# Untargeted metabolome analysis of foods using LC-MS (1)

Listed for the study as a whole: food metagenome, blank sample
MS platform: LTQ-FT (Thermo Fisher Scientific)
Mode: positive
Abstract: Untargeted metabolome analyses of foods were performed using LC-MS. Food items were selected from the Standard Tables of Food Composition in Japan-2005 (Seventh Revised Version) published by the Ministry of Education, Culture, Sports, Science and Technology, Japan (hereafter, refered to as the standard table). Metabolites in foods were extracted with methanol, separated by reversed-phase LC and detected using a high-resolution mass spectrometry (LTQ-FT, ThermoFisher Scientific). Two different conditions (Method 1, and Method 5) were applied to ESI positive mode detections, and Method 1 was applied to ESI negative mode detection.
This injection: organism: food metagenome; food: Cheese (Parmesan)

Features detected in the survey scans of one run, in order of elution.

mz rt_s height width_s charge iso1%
527.252 662 1.7e6 9 1 16
678.271 803 1.6e6 6 1 28
671.385 1954 1.7e6 13 1 29
644.364 2139 2.2e6 11 1 2
644.164 2139 2.0e6 11 1 4
698.406 2143 5.0e6 16 1 27
856.440 2235 3.0e6 22 1 38
773.314 2258 1.6e6 28 - -
687.502 2264 1.6e6 26 - -
687.613 2265 1.5e6 28 - -
583.841 2291 8.6e6 10 1 2
583.591 2291 6.3e6 10 2 98
467.275 2291 3.2e6 12 - -
584.343 2291 2.8e6 10 - -
467.074 2291 2.6e6 12 - -
467.475 2291 2.3e6 10 - -
777.786 2291 2.1e6 10 3 143
643.624 2294 1.8e6 10 - -
726.985 2306 2.3e6 12 - -
847.815 2306 2.0e6 12 - -
727.128 2306 2.0e6 12 - -
726.842 2308 2.2e6 12 - -
957.535 2311 1.9e6 20 2 85
851.253 2311 1.9e6 17 - -
957.409 2311 1.7e6 13 2 98
742.327 2313 6.6e6 30 - -
927.908 2313 3.6e6 25 - -
957.784 2313 3.2e6 13 - -
766.329 2313 2.5e6 13 - -
957.660 2313 2.3e6 19 - -
742.628 2313 2.0e6 24 - -
618.523 2313 1.9e6 20 - -
1094.182 2313 1.8e6 15 - -
766.429 2313 1.7e6 17 - -
927.532 2315 9.4e6 29 - -
742.127 2315 5.8e6 25 - -
824.920 2315 3.7e6 24 - -
1094.325 2315 2.5e6 17 - -
766.228 2315 2.0e6 19 - -
1059.467 2315 1.9e6 25 1 87
1059.609 2316 4.9e6 27 - -
674.752 2316 4.3e6 27 - -
742.027 2316 3.8e6 25 - -
1060.323 2316 3.0e6 29 - -
674.662 2316 2.7e6 25 - -
1094.468 2316 2.3e6 17 - -
927.159 2316 2.2e6 27 1 36
851.364 2316 1.7e6 19 3 78
1059.751 2318 8.1e6 25 1 7
742.427 2318 5.4e6 25 - -
824.363 2318 4.8e6 27 3 138
675.026 2318 3.3e6 24 - -
618.690 2318 3.3e6 22 - -
618.607 2318 2.9e6 25 - -
1094.612 2318 1.6e6 19 - -
1059.894 2320 8.6e6 25 - -
742.227 2320 6.9e6 29 - -
824.474 2320 6.1e6 27 3 90
927.283 2320 5.4e6 27 2 110
618.774 2320 2.8e6 22 - -
824.253 2320 1.8e6 24 - -
927.657 2321 8.5e6 29 - -
927.407 2321 7.9e6 30 1 5
1060.036 2321 7.4e6 27 - -
824.585 2321 7.1e6 29 - -
1060.179 2321 6.2e6 25 - -
674.843 2321 5.3e6 24 - -
674.934 2321 4.8e6 25 - -
928.034 2321 2.0e6 25 - -
1236.045 2321 1.7e6 17 3 158
618.857 2321 1.6e6 32 - -
231.113 2323 2.5e6 17 1 12
675.117 2323 2.0e6 27 - -
741.927 2325 1.7e6 30 - -
742.528 2326 2.7e6 27 - -
618.524 2326 1.5e6 17 - -
1027.159 2335 1.1e7 27 1 3
1027.016 2335 1.0e7 25 1 4
1027.302 2335 9.6e6 25 - -
719.413 2335 8.4e6 27 - -
719.212 2335 8.0e6 29 - -
654.012 2335 5.8e6 29 - -
799.459 2335 4.2e6 25 - -
1027.589 2335 3.7e6 25 - -
719.012 2335 2.6e6 14 - -
898.764 2337 1.2e7 27 1 2
899.014 2337 1.0e7 27 - -
799.013 2337 1.0e7 27 - -
719.312 2337 9.6e6 27 - -
1026.874 2337 7.5e6 22 1 11
798.903 2337 6.6e6 27 3 144
799.347 2337 6.6e6 29 - -
719.513 2337 6.5e6 29 - -
654.103 2337 4.9e6 27 - -
899.265 2337 4.2e6 25 - -
654.194 2337 3.1e6 29 - -
653.830 2337 3.0e6 29 - -
1026.731 2337 2.4e6 25 1 85
899.391 2337 2.2e6 27 - -
719.714 2337 1.8e6 24 - -
898.889 2338 1.1e7 27 - -
898.640 2338 7.5e6 24 2 102
1027.445 2338 6.5e6 27 - -
653.921 2338 4.5e6 30 - -
798.792 2338 3.5e6 20 1 16
599.679 2338 2.4e6 24 - -
654.286 2338 2.4e6 19 - -
553.550 2338 1.8e6 8 - -
599.846 2338 1.6e6 20 - -
799.124 2340 1.0e7 27 - -
599.428 2340 1.9e6 19 3 82
719.113 2342 5.5e6 25 2 60
599.595 2342 3.2e6 25 - -
766.768 2342 2.2e6 10 1 50
575.578 2342 2.1e6 12 - -
920.722 2342 1.9e6 12 - -
575.703 2342 1.6e6 13 - -
767.101 2343 8.2e6 15 3 69
657.802 2343 5.8e6 12 - -
766.934 2343 5.5e6 13 3 129
657.659 2343 5.4e6 12 - -
920.321 2343 3.5e6 12 - -
657.516 2343 3.2e6 15 - -
599.512 2343 2.8e6 25 - -
920.522 2343 2.7e6 13 - -
920.120 2343 2.3e6 10 1 21
657.945 2345 3.1e6 12 - -
898.515 2345 3.0e6 27 - -
658.088 2345 2.1e6 13 - -
642.276 2365 3.1e6 25 - -
642.458 2365 3.1e6 22 - -
882.752 2367 9.5e6 22 - -
1009.001 2367 8.8e6 22 - -
642.185 2367 2.5e6 22 - -
785.338 2367 1.8e6 22 - -
1176.505 2367 1.7e6 17 3 139
1008.716 2369 9.1e6 20 1 4
1009.145 2369 7.1e6 20 - -
1008.574 2369 6.5e6 22 1 10
706.603 2369 6.4e6 22 - -
1009.288 2369 4.0e6 20 - -
706.704 2369 3.8e6 23 - -
642.367 2369 3.8e6 23 - -
1008.431 2369 2.6e6 19 1 50
642.641 2369 1.7e6 18 - -
589.004 2369 1.6e6 20 - -
882.876 2370 1.2e7 22 - -
1008.858 2370 9.3e6 22 - -
784.780 2370 8.9e6 23 - -
784.670 2370 6.8e6 22 3 123
882.628 2370 6.4e6 22 2 103
706.403 2370 6.3e6 20 - -
785.114 2370 6.1e6 18 - -
706.303 2370 4.7e6 20 2 51
785.226 2370 3.7e6 18 - -
642.550 2370 2.7e6 18 - -
883.379 2370 2.2e6 18 - -
706.204 2370 1.9e6 20 - -
784.891 2372 1.0e7 20 - -
706.503 2372 6.9e6 23 - -
883.253 2372 3.9e6 20 - -
882.504 2372 2.9e6 18 - -
784.559 2372 2.8e6 18 - -
588.921 2372 1.6e6 20 - -
883.002 2374 9.2e6 20 - -
1138.647 2382 2.7e6 27 - -
597.627 2384 1.5e7 13 1 2
598.057 2384 1.1e7 13 - -
598.200 2384 5.4e6 10 - -
1045.847 2384 3.7e6 12 - -
523.175 2384 2.4e6 10 - -
598.344 2384 1.9e6 12 - -
621.627 2384 1.9e6 15 - -
697.229 2385 3.9e7 13 1 2
697.063 2385 2.8e7 13 3 118
697.564 2385 2.2e7 13 - -
597.770 2385 1.9e7 13 - -
836.476 2385 1.8e7 13 1 4
597.913 2385 1.7e7 13 - -
836.676 2385 1.7e7 13 - -
836.276 2385 1.3e7 15 1 15
696.897 2385 1.2e7 10 1 36
836.877 2385 9.5e6 12 - -
659.342 2385 8.0e6 17 1 26
1045.345 2385 7.0e6 12 1 9
597.485 2385 5.3e6 13 1 16
837.078 2385 4.8e6 13 - -
836.077 2385 4.8e6 13 - -
1045.095 2385 4.4e6 12 2 111
621.354 2385 1.9e6 24 - -
759.320 2387 7.7e6 28 - -
621.445 2387 2.9e6 30 - -
523.301 2387 1.8e6 15 - -
1044.844 2387 1.8e6 13 - -
621.719 2387 1.6e6 22 - -
1138.314 2390 1.8e6 28 2 95
854.234 2392 9.2e6 30 - -
854.109 2392 8.5e6 28 1 4
759.209 2392 5.1e6 28 3 129
854.611 2392 3.3e6 28 - -
